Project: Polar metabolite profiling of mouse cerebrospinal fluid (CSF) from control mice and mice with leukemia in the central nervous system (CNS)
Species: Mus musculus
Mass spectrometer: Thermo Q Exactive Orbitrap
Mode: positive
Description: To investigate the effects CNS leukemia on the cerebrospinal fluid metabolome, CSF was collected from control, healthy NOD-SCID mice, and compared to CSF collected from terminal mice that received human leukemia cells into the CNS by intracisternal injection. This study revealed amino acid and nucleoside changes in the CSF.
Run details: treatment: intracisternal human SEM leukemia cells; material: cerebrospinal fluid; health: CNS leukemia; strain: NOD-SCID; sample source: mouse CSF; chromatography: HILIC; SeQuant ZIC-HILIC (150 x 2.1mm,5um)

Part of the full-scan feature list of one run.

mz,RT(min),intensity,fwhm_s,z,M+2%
121.039,7.25,2.1e6,10,-,-
259.092,7.25,2.0e6,14,-,-
289.102,7.25,2.0e6,11,-,-
377.118,7.25,1.9e6,11,-,-
359.108,7.25,1.7e6,14,-,-
264.071,7.25,1.7e6,8,-,-
258.060,7.25,1.6e6,11,-,-
559.997,7.25,1.6e6,8,-,-
143.045,7.25,1.6e6,6,-,-
109.040,7.25,1.5e6,13,-,-
303.070,7.25,1.3e6,13,-,-
317.097,7.25,1.3e6,11,-,-
271.092,7.25,1.3e6,16,-,-
287.087,7.25,1.3e6,11,-,-
186.039,7.25,1.2e6,13,-,-
299.076,7.25,1.2e6,10,-,-
367.004,7.25,1.2e6,8,-,-
299.086,7.25,1.2e6,13,-,-
178.107,7.25,1.2e6,11,-,-
341.097,7.25,1.2e6,13,-,-
176.037,7.25,1.1e6,6,-,-
361.123,7.25,1.1e6,13,-,-
286.103,7.25,1.1e6,10,-,-
277.102,7.25,1.1e6,16,-,-
241.081,7.25,1.0e6,14,-,-
283.092,7.25,1.0e6,13,-,-
261.144,7.25,9.7e5,8,-,-
226.071,7.25,9.5e5,14,-,-
273.060,7.25,8.6e5,11,-,-
350.097,7.25,8.3e5,10,-,-
314.086,7.25,8.3e5,17,-,-
166.061,7.25,8.2e5,6,-,-
386.118,7.25,8.0e5,13,-,-
454.054,7.25,7.8e5,8,-,-
205.082,7.25,7.6e5,6,-,-
85.028,7.25,7.6e5,22,-,-
267.097,7.25,7.3e5,95,-,-
284.076,7.25,7.1e5,21,-,-
228.086,7.25,7.0e5,52,-,-
125.034,7.25,6.7e5,6,-,-
301.150,7.25,6.5e5,10,-,-
168.011,7.25,6.4e5,11,-,-
357.092,7.25,6.4e5,11,-,-
391.086,7.25,6.3e5,14,-,-
343.113,7.25,6.3e5,22,-,-
422.128,7.25,6.2e5,14,-,-
311.087,7.25,6.0e5,11,-,-
167.045,7.25,6.0e5,16,-,-
157.068,7.25,5.9e5,11,-,-
296.087,7.25,5.8e5,6,-,-
354.102,7.25,5.8e5,10,-,-
385.087,7.25,5.6e5,13,-,-
378.102,7.25,5.6e5,16,-,-
121.062,7.25,5.5e5,21,-,-
297.069,7.25,5.5e5,14,-,-
346.124,7.25,5.3e5,11,-,-
270.108,7.25,5.0e5,21,-,-
325.102,7.25,4.8e5,16,-,-
228.098,7.25,4.7e5,27,-,-
175.079,7.25,4.5e5,14,-,-
298.091,7.25,4.5e5,27,-,-
315.081,7.25,4.4e5,13,-,-
374.119,7.25,4.4e5,8,-,-
369.092,7.25,4.4e5,8,-,-
233.076,7.25,4.4e5,16,-,-
444.031,7.25,4.2e5,13,-,-
123.096,7.25,4.0e5,16,-,-
371.107,7.25,3.8e5,10,-,-
210.076,7.25,3.8e5,8,-,-
265.093,7.25,3.7e5,6,-,-
330.129,7.25,3.6e5,21,-,-
303.082,7.27,2.5e6,8,-,-
302.086,7.27,2.4e6,13,-,-
183.076,7.27,2.3e6,16,-,-
333.081,7.27,1.5e6,13,-,-
255.097,7.27,1.3e6,22,-,-
88.039,7.27,1.3e6,10,-,-
305.097,7.27,1.2e6,11,-,-
347.096,7.27,9.8e5,13,-,-
270.060,7.27,8.8e5,10,-,-
255.049,7.27,8.7e5,10,-,-
316.113,7.27,8.5e5,13,-,-
385.075,7.27,7.6e5,8,-,-
363.092,7.27,7.4e5,8,-,-
209.055,7.27,7.3e5,13,-,-
258.072,7.27,7.1e5,6,-,-
452.139,7.27,7.0e5,11,-,-
376.134,7.27,6.2e5,11,-,-
151.050,7.27,6.1e5,11,-,-
266.077,7.27,5.9e5,8,-,-
194.066,7.27,5.5e5,8,-,-
269.076,7.27,4.9e5,19,-,-
187.107,7.27,4.8e5,30,-,-
434.128,7.27,4.4e5,8,-,-
278.123,7.27,4.2e5,21,-,-
218.102,7.27,4.1e5,83,-,-
188.055,7.27,4.0e5,11,-,-
298.103,7.27,3.8e5,33,-,-
148.087,7.27,3.4e5,43,-,-
375.102,7.27,3.3e5,11,-,-
